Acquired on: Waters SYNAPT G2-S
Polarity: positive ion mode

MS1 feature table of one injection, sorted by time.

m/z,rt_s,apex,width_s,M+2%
416.106,64,1.2e3,30,-
183.113,68,6.9e3,12,-
387.010,68,6.0e3,38,-
203.138,68,4.7e3,30,-
176.128,68,4.6e3,30,-
277.102,68,4.5e3,16,-
457.166,68,4.3e3,25,-
330.074,68,3.7e3,24,-
442.963,68,3.6e3,29,-
288.202,68,3.3e3,21,-
206.152,68,2.9e3,29,-
668.021,68,2.8e3,33,-
186.087,68,2.8e3,21,-
185.097,68,2.7e3,21,-
598.032,68,2.7e3,21,-
239.110,68,2.6e3,24,-
408.989,68,2.6e3,24,-
287.134,68,2.6e3,29,-
146.061,68,2.4e3,17,-
158.044,68,2.4e3,33,-
216.097,68,2.3e3,16,-
646.039,68,2.2e3,24,-
642.079,68,1.9e3,21,-
335.067,68,1.8e3,75,-
604.038,68,1.4e3,24,-
299.084,68,1.4e3,16,-
711.125,68,1.3e3,21,-
136.932,68,1.3e3,26,-
249.134,68,1.2e3,16,-
560.077,73,9.0e3,21,-
364.064,73,7.1e3,29,-
582.058,73,6.6e3,24,-
428.035,73,5.4e3,45,-
129.139,73,5.4e3,37,-
542.066,73,4.0e3,42,-
203.223,73,3.6e3,37,-
112.112,73,3.4e3,33,-
406.144,73,3.3e3,29,-
133.032,73,2.8e3,33,-
400.130,73,2.4e3,21,-
717.114,73,2.1e3,17,-
169.036,73,2.0e3,21,-
696.114,73,1.9e3,17,-
150.057,73,1.2e3,17,-
498.957,73,1.2e3,21,-
232.082,73,1.1e3,29,-
499.963,73,1.1e3,17,-
410.981,73,9.7e2,26,-
386.046,76,1.3e4,29,-
426.990,76,1.3e4,29,-
392.033,76,1.1e4,29,-
360.184,76,1.0e4,12,-
557.142,76,8.8e3,29,-
150.078,76,8.2e3,12,-
282.119,76,8.0e3,12,-
236.059,76,5.7e3,12,-
401.988,76,5.3e3,26,-
118.066,76,5.2e3,22,-
433.032,76,4.4e3,12,-
149.060,76,4.3e3,22,-
524.055,76,3.8e3,45,-
175.007,76,3.3e3,17,-
188.068,76,3.2e3,26,-
126.092,76,3.0e3,22,-
611.023,76,3.0e3,33,-
310.128,76,2.4e3,33,-
744.079,76,2.1e3,29,-
239.993,76,1.9e3,17,-
139.051,76,1.7e3,21,-
626.996,76,1.7e3,24,-
237.134,76,1.6e3,22,-
740.080,76,1.5e3,17,-
241.994,76,1.5e3,17,-
355.121,76,1.4e3,21,-
586.030,76,1.1e3,24,-
299.013,76,1.1e3,26,-
690.004,76,1.1e3,17,-
131.064,76,9.0e2,22,-
123.044,81,1.2e4,21,-
147.044,81,1.1e4,24,-
165.055,81,9.9e3,24,-
210.050,81,7.6e3,26,-
179.067,81,6.5e3,24,-
350.072,81,6.2e3,33,-
652.050,81,5.7e3,33,-
182.081,81,5.6e3,21,-
393.017,81,4.8e3,26,-
379.119,81,4.7e3,33,-
630.068,81,4.0e3,29,-
234.997,81,3.5e3,29,-
357.212,81,3.3e3,42,-
408.028,81,3.0e3,22,-
180.100,81,2.7e3,17,-
121.065,81,2.3e3,29,-
204.062,81,2.3e3,26,-
153.103,81,1.9e3,17,-
204.033,81,1.7e3,21,-
450.018,81,1.5e3,59,-
204.086,81,1.3e3,24,-
241.079,81,1.3e3,22,-
662.007,81,1.1e3,22,-
215.102,85,1.2e4,29,-
227.139,85,6.9e3,12,-
334.096,85,5.0e3,26,-
226.044,85,3.5e3,24,-
197.004,85,2.2e3,16,-
366.034,85,2.2e3,16,-
674.032,85,2.1e3,29,-
181.009,85,2.0e3,21,-
428.126,85,1.9e3,26,-
579.120,85,1.6e3,34,-
227.102,85,1.4e3,26,-
230.157,85,1.2e3,64,-
353.111,90,5.4e3,38,-
333.085,90,4.4e3,26,-
102.092,90,4.3e3,16,-
344.053,90,2.7e3,26,-
328.055,90,2.4e3,73,-
424.101,90,2.0e3,29,-
220.998,90,1.6e3,21,-
594.088,90,1.5e3,29,-
236.993,90,1.2e3,16,-
197.092,90,1.1e3,26,-
556.135,93,8.2e3,33,-
113.035,93,7.3e3,34,-
289.041,93,5.7e3,34,-
176.066,93,5.0e3,33,-
369.212,93,3.5e3,24,-
242.063,93,3.2e3,24,-
329.027,93,3.1e3,37,-
317.114,93,3.0e3,21,-
334.142,93,2.5e3,33,-
298.995,93,2.2e3,24,-
238.974,93,1.9e3,24,-
132.102,93,1.4e3,42,-
342.070,93,1.3e3,24,-
232.026,93,1.1e3,21,-
446.081,93,1.1e3,29,-
272.123,93,1.0e3,21,-
106.029,97,1.2e4,16,-
353.133,97,7.0e3,29,-
189.075,97,6.0e3,34,-
578.117,97,4.9e3,33,-
705.028,97,3.6e3,42,-
681.099,97,3.4e3,37,-
675.064,97,3.3e3,33,-
124.040,97,3.1e3,16,-
262.128,97,3.0e3,43,-
348.168,97,2.1e3,43,-
336.106,97,2.1e3,26,-
135.017,97,1.9e3,24,-
405.207,97,1.7e3,43,-
377.052,97,1.6e3,29,-
294.104,97,1.4e3,26,-
718.031,97,1.2e3,29,-
155.032,97,1.1e3,24,-
278.571,97,1.0e3,38,-
204.134,102,8.5e3,38,-
262.090,102,8.0e3,29,-
711.038,102,7.8e3,42,-
696.057,102,6.2e3,33,44
230.185,102,4.7e3,26,-
253.117,102,4.2e3,12,-
278.064,102,3.6e3,29,-
692.060,102,3.4e3,42,-
712.032,102,2.0e3,42,-
426.244,102,1.7e3,26,-
499.751,102,1.3e3,26,-
270.067,106,6.2e3,33,-
659.091,106,5.9e3,33,-
487.114,106,4.5e3,33,-
522.068,106,4.4e3,29,-
617.126,106,4.4e3,33,-
215.139,106,4.1e3,43,-
677.066,106,3.9e3,37,-
696.070,106,3.7e3,38,-
267.554,106,3.4e3,33,-
693.054,106,3.3e3,42,-
142.050,106,3.1e3,33,-
437.077,106,3.1e3,34,-
662.075,106,3.1e3,29,-
713.037,106,2.6e3,42,-
727.010,106,2.2e3,26,-
310.085,106,2.0e3,33,-
231.084,106,1.9e3,25,-
256.092,106,1.9e3,38,-
635.101,106,1.7e3,26,-
639.109,106,1.7e3,42,-
698.042,106,1.4e3,50,-
715.031,106,1.4e3,38,-
219.558,106,1.3e3,29,-
776.114,106,1.2e3,22,-
286.048,106,1.2e3,33,-
613.221,106,1.2e3,26,-
729.024,106,9.9e2,33,-
248.031,106,7.8e2,67,-
466.103,111,1.0e4,33,-
261.053,111,5.6e3,38,-
639.132,111,5.5e3,38,-
245.059,111,5.0e3,38,-
613.259,111,4.2e3,26,-
655.105,111,3.6e3,37,-
322.106,111,3.5e3,26,-
613.194,111,3.2e3,29,-
270.564,111,2.8e3,38,-
140.017,111,2.5e3,42,-
611.139,111,2.4e3,33,-
617.297,111,2.3e3,26,-
475.092,111,2.1e3,33,-
687.058,111,2.1e3,33,-
707.028,111,1.5e3,37,-
619.162,111,1.4e3,26,-
670.583,111,1.2e3,26,-
590.117,111,1.1e3,29,-
661.089,111,1.1e3,26,-
725.027,111,7.3e2,33,-
211.020,114,7.1e3,33,-
671.073,114,5.6e3,33,-
199.071,114,5.1e3,37,-
185.038,114,4.9e3,33,-
344.087,114,4.3e3,26,-
665.079,114,3.4e3,37,-
237.134,114,2.6e3,21,-
181.061,114,2.6e3,33,-
362.044,114,2.4e3,33,-
699.045,114,2.2e3,29,-
658.586,114,2.2e3,26,-
677.083,114,1.8e3,42,-
635.176,114,1.8e3,26,-
680.569,114,1.8e3,29,-
260.561,114,1.8e3,33,-
193.063,114,1.7e3,26,-
176.037,114,1.7e3,26,-
297.545,114,1.6e3,29,-
191.048,114,1.5e3,29,-
703.045,114,1.4e3,38,-
702.047,114,1.3e3,29,-
294.539,114,1.3e3,25,-
842.250,114,1.2e3,33,-
391.074,114,1.1e3,33,-
724.023,114,9.5e2,26,-
303.544,114,9.4e2,34,-
239.049,114,8.8e2,41,-
235.020,119,1.2e4,33,9
179.048,119,1.2e4,34,-
688.050,119,1.2e4,42,-
290.055,119,1.1e4,33,-
177.033,119,1.1e4,38,-
350.179,119,9.7e3,26,-
344.145,119,9.5e3,21,-
381.086,119,9.1e3,33,-
276.565,119,8.3e3,34,-
670.077,119,6.8e3,33,-
292.201,119,6.8e3,16,-
308.582,119,6.7e3,38,-
238.050,119,6.7e3,34,-
288.064,119,6.6e3,33,-
209.004,119,6.2e3,33,-
421.082,119,6.1e3,33,-
278.131,119,5.4e3,21,-
306.075,119,5.2e3,64,-
224.053,119,5.1e3,33,-
335.041,119,5.0e3,29,-
265.030,119,4.9e3,33,-
467.088,119,4.4e3,29,-
213.123,119,4.3e3,38,-
261.535,119,4.2e3,42,-
550.123,119,4.1e3,38,-
233.058,119,4.0e3,34,-
298.076,119,3.9e3,29,-
330.071,119,3.8e3,26,-
241.154,119,3.6e3,55,-
362.008,119,3.5e3,33,-
684.079,119,3.4e3,25,-
613.117,119,2.9e3,29,-
678.066,119,2.8e3,37,-
672.581,119,2.5e3,33,-
243.560,119,2.4e3,33,-
340.060,119,2.4e3,38,-
378.008,119,2.4e3,38,-
361.001,119,2.3e3,34,-
302.526,119,2.3e3,29,-
162.022,119,2.3e3,42,-
145.061,119,2.3e3,38,-
102.055,119,2.2e3,34,-
618.111,119,2.1e3,21,-
664.069,119,2.1e3,38,-
346.046,119,2.0e3,25,-
659.588,119,2.0e3,26,-
683.574,119,2.0e3,29,-
317.050,119,1.9e3,33,-
703.058,119,1.9e3,25,-
211.071,119,1.8e3,29,-
170.027,119,1.8e3,25,-
238.093,119,1.7e3,21,-
131.045,119,1.7e3,33,-
635.243,119,1.7e3,26,-
142.032,119,1.7e3,33,-
605.050,119,1.6e3,38,-
697.044,119,1.6e3,26,-
500.244,119,1.6e3,33,-
677.561,119,1.6e3,29,-
359.995,119,1.5e3,26,-
337.063,119,1.4e3,29,-
309.080,119,1.4e3,33,-
260.075,119,1.4e3,21,-
681.063,119,1.4e3,34,-
808.004,119,1.3e3,42,-
688.554,119,1.3e3,26,-
493.042,119,1.3e3,24,-
380.056,119,1.3e3,29,-
336.038,119,1.3e3,29,-
215.048,119,1.3e3,21,-
488.113,119,1.3e3,17,-
266.560,119,1.3e3,29,-
164.056,119,1.3e3,21,-
317.543,119,1.2e3,29,-
692.561,119,1.2e3,29,-
706.059,119,1.2e3,17,-
288.539,119,1.1e3,25,-
614.412,119,1.1e3,26,-
720.990,119,1.0e3,51,-
560.104,119,8.0e2,25,-
213.016,119,7.6e2,17,-
695.070,123,1.1e4,42,-
334.041,123,1.0e4,34,-
318.072,123,8.9e3,34,-
455.088,123,8.6e3,33,13
402.124,123,6.6e3,21,-
477.070,123,5.9e3,33,-
319.061,123,4.1e3,34,-
697.068,123,3.5e3,42,-
353.015,123,2.9e3,43,-
775.206,123,2.8e3,29,-
345.028,123,2.7e3,38,-
710.034,123,2.1e3,42,-
468.101,123,2.1e3,21,-
662.089,123,2.1e3,25,-
538.034,123,1.7e3,34,-
287.544,123,1.6e3,17,-
676.097,123,1.6e3,33,-
325.528,123,1.5e3,33,-
714.040,123,1.5e3,37,-
173.128,123,1.3e3,29,-
670.178,123,1.2e3,29,-
230.137,123,1.2e3,21,-
232.154,127,9.1e3,71,-
701.083,127,5.2e3,45,-
717.051,127,3.8e3,45,-
723.065,127,2.7e3,29,-
733.021,127,2.4e3,45,-
122.024,127,2.2e3,24,-
258.133,127,1.6e3,29,-
203.081,127,1.3e3,21,-
173.080,127,1.1e3,71,-
188.070,127,1.0e3,38,-
202.069,127,8.1e2,29,-
119.090,127,8.0e2,58,-
159.065,131,2.6e3,33,-
149.019,131,2.3e3,21,-
156.042,131,1.7e3,41,-
204.057,131,1.7e3,38,-
797.190,131,1.6e3,29,-
185.960,131,9.1e2,22,-
136.040,135,7.1e3,17,-
167.118,135,5.3e3,25,-
175.048,135,5.3e3,22,-
154.050,135,2.8e3,17,-
169.986,135,2.7e3,33,-
379.102,135,2.4e3,33,-
136.931,135,1.9e3,36,-
146.061,135,1.1e3,38,-
499.054,135,1.0e3,17,-
191.040,135,9.2e2,17,-
507.252,135,8.9e2,29,-
144.982,135,6.7e2,25,-
153.066,140,8.4e3,20,-
445.064,140,7.6e3,13,-
245.160,140,3.1e3,22,-
420.155,140,2.7e3,17,-
413.264,140,1.0e3,41,-
126.022,140,8.7e2,29,-
214.917,140,8.2e2,20,-
112.052,140,7.9e2,29,-
630.067,140,5.9e2,24,-
104.009,140,5.5e2,17,-
439.046,144,1.0e4,17,31
236.077,144,6.8e3,17,-
291.103,144,2.3e3,17,-
195.912,144,8.6e2,25,-
620.029,144,8.4e2,17,-
223.107,144,6.1e2,24,-
322.065,148,7.9e3,20,-
202.107,148,7.6e3,20,-
344.045,148,3.1e3,25,-
201.073,148,1.8e3,12,-
193.930,148,1.8e3,41,-
604.059,148,1.5e3,17,-
366.029,148,1.5e3,12,-
342.130,148,9.8e2,24,-
